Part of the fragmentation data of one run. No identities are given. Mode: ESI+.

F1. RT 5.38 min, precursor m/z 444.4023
m/z  norm. int.
121.104  52
297.247  122
315.258  63
427.374  1000

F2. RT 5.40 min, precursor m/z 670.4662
m/z  norm. int.
119.090  274
413.321  53
413.341  53
533.369  241
653.448  1000

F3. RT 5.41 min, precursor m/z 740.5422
m/z  norm. int.
184.068  95
350.345  130
680.442  273
681.435  1000
681.492  91

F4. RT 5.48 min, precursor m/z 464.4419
m/z  norm. int.
74.102  85
429.368  1000
447.371  488

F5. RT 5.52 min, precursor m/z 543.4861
m/z  norm. int.
123.123  70
470.408  182
508.338  141
543.485  1000

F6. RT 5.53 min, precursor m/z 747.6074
m/z  norm. int.
184.073  313
689.546  218
747.604  1000

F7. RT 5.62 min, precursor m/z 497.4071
m/z  norm. int.
165.094  631
415.269  1000

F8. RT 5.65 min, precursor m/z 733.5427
m/z  norm. int.
125.002  27
184.073  133
185.073  25
185.083  11
186.076  58
733.550  1000

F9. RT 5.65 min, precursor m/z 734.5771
m/z  norm. int.
184.074  945
185.081  446
616.184  305
734.579  1000

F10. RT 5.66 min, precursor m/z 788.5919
m/z  norm. int.
184.074  173
730.540  1000
788.596  568

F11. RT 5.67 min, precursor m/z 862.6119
m/z  norm. int.
184.079  96
252.269  45
264.268  136
282.284  47
520.512  608
538.507  82
802.555  133
804.505  40
804.554  1000
844.616  557
862.600  421

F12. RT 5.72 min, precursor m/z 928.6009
m/z  norm. int.
651.535  1000
870.592  50
911.565  165

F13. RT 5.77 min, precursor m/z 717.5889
m/z  norm. int.
184.075  333
699.592  151
717.587  1000

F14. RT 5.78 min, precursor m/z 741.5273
m/z  norm. int.
184.072  54
503.301  16
682.446  143
682.476  58
725.569  51
741.530  1000

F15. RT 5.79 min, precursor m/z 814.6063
m/z  norm. int.
184.073  124
631.470  49
756.554  1000
814.605  193

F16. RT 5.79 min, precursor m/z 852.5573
m/z  norm. int.
184.081  22
669.474  87
669.497  14
793.469  179
794.573  30
852.552  1000

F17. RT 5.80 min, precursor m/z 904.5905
m/z  norm. int.
341.306  64
627.533  1000
887.566  202
904.588  237

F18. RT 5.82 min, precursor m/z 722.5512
m/z  norm. int.
184.075  6
346.006  25
502.495  101
520.515  77
631.029  11
652.447  23
693.020  54
722.544  1000

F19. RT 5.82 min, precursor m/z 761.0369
m/z  norm. int.
184.071  157
186.077  211
524.301  213
703.577  1000

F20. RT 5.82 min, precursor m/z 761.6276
m/z  norm. int.
184.073  274
703.576  1000

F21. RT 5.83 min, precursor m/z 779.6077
m/z  norm. int.
146.981  118
184.076  454
574.492  76
596.472  524
719.449  58
719.474  87
720.465  1000

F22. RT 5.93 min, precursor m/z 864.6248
m/z  norm. int.
184.073  121
806.565  1000
864.615  156

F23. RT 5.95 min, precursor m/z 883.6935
m/z  norm. int.
184.073  232
782.574  1000
783.564  261
784.573  105
823.517  44
825.585  44

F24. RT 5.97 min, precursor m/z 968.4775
m/z  norm. int.
100.116  46
775.068  14
869.370  297
869.396  129
951.497  16
951.525  16
951.548  49
968.474  1000

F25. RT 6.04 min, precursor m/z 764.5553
m/z  norm. int.
184.071  314
579.536  54
623.500  1000
706.544  91

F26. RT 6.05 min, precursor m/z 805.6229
m/z  norm. int.
146.988  48
184.072  190
413.262  46
415.269  49
600.514  122
621.486  222
622.490  923
745.471  86
746.478  1000
782.572  43

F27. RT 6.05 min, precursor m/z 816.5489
m/z  norm. int.
146.980  47
184.074  112
633.481  177
645.495  25
757.491  84
758.569  241
758.598  36
804.538  119
808.556  18
816.553  1000

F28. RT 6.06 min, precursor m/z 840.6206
m/z  norm. int.
184.074  128
782.569  1000
840.622  201

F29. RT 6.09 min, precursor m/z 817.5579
m/z  norm. int.
184.073  336
550.334  48
623.505  45
645.483  186
758.563  142
758.604  41
759.574  689
769.473  173
804.540  64
806.571  1000
807.555  60
807.575  77
808.581  132
809.593  60

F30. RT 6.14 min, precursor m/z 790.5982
m/z  norm. int.
184.073  901
649.513  426
732.553  1000
758.561  117
758.580  192
782.569  203
782.593  87

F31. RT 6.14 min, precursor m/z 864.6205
m/z  norm. int.
184.073  112
806.565  1000
864.622  210

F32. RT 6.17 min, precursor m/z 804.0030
m/z  norm. int.
184.074  556
599.506  113
621.485  886
621.520  87
720.555  44
745.476  1000
758.556  73
782.564  648
783.571  451
784.576  169

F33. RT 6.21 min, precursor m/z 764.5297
m/z  norm. int.
579.533  378
623.502  1000
764.526  873

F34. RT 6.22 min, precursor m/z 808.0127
m/z  norm. int.
184.073  1000
185.078  106

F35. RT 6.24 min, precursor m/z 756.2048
m/z  norm. int.
125.001  91
184.073  1000

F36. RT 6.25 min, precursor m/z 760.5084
m/z  norm. int.
125.000  40
184.074  1000
185.077  305
186.078  115

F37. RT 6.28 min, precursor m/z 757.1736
m/z  norm. int.
184.070  1000

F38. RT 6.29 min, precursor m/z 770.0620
m/z  norm. int.
184.074  494
502.341  46
575.504  56
579.540  154
580.538  754
581.529  44
597.476  80
597.496  132
721.476  209
722.489  119
752.534  52
758.572  1000
759.572  796

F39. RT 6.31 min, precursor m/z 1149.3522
m/z  norm. int.
184.076  133
478.323  46
502.300  88
597.466  59
598.482  59
721.485  104
722.476  132
758.527  39
758.572  926
759.573  572
759.623  77
760.551  166
780.550  765
781.554  460
782.566  340
1149.341  1000

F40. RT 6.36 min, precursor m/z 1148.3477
m/z  norm. int.
184.073  131
721.482  194
758.571  889
780.550  1000
781.538  43
784.576  89

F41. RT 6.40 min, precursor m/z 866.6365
m/z  norm. int.
184.074  139
808.585  1000
866.637  197

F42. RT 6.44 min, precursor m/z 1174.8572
m/z  norm. int.
184.078  166
748.498  36
758.538  45
758.571  106
758.597  91
759.569  170
759.593  63
780.511  64
780.537  83
781.518  48
781.550  87
781.576  32
782.565  55
784.585  755
785.583  265
806.571  579
807.571  378
1174.848  1000

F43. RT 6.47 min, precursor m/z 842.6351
m/z  norm. int.
184.073  135
784.585  1000
842.634  233

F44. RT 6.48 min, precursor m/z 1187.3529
m/z  norm. int.
184.073  105
623.501  40
747.483  83
747.515  55
772.583  56
781.547  56
784.583  781
785.599  70
806.566  1000
807.558  88
807.585  145
808.595  74
831.556  65
1187.359  997

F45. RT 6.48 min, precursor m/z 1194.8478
m/z  norm. int.
184.077  43
773.501  48
784.576  319
784.650  24
785.587  214
785.630  40
786.597  170
786.622  24
787.599  20
920.514  87
1194.849  1000

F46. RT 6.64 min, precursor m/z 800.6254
m/z  norm. int.
184.073  388
185.076  55
742.574  1000
768.598  51
798.058  41

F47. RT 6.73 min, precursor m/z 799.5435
m/z  norm. int.
184.074  1000
185.077  140
740.463  95
740.483  41

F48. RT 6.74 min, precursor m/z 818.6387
m/z  norm. int.
184.073  384
760.584  1000

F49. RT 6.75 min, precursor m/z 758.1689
m/z  norm. int.
184.073  1000

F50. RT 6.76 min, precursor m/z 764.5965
m/z  norm. int.
184.074  110
185.076  47
186.078  46
187.080  11
579.535  207
764.594  1000

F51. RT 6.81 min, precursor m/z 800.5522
m/z  norm. int.
184.073  1000
185.074  236
186.080  50
385.281  67
741.462  43

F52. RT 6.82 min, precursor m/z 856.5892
m/z  norm. int.
184.072  12
651.516  9
673.528  175
769.604  15
797.474  66
797.496  73
797.526  56
798.588  51
798.606  17
853.829  16
856.581  1000

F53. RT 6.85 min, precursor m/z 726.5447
m/z  norm. int.
337.274  378
363.289  127
364.261  44
390.276  182
460.279  27
585.523  158
708.529  26
726.540  1000

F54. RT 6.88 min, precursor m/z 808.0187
m/z  norm. int.
184.075  452
625.492  63
625.518  95
652.529  43
749.520  292
786.604  1000
786.646  47
787.597  529
788.601  308

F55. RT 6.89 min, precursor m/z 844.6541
m/z  norm. int.
184.073  151
786.599  1000

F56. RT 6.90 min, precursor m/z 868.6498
m/z  norm. int.
184.073  122
810.603  1000
868.652  199

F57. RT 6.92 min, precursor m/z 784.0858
m/z  norm. int.
86.097  79
184.073  1000
185.076  101

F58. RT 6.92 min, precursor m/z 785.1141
m/z  norm. int.
125.000  57
184.073  1000
185.079  78
782.558  51

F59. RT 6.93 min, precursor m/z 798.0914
m/z  norm. int.
184.074  1000
185.076  85
502.334  53
625.514  128
626.522  59
749.508  208
750.513  70
786.600  948
787.606  739
798.087  229

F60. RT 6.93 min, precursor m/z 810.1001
m/z  norm. int.
184.074  1000
626.515  73
750.511  100

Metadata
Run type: pooled QC
Method: positive mode
Title: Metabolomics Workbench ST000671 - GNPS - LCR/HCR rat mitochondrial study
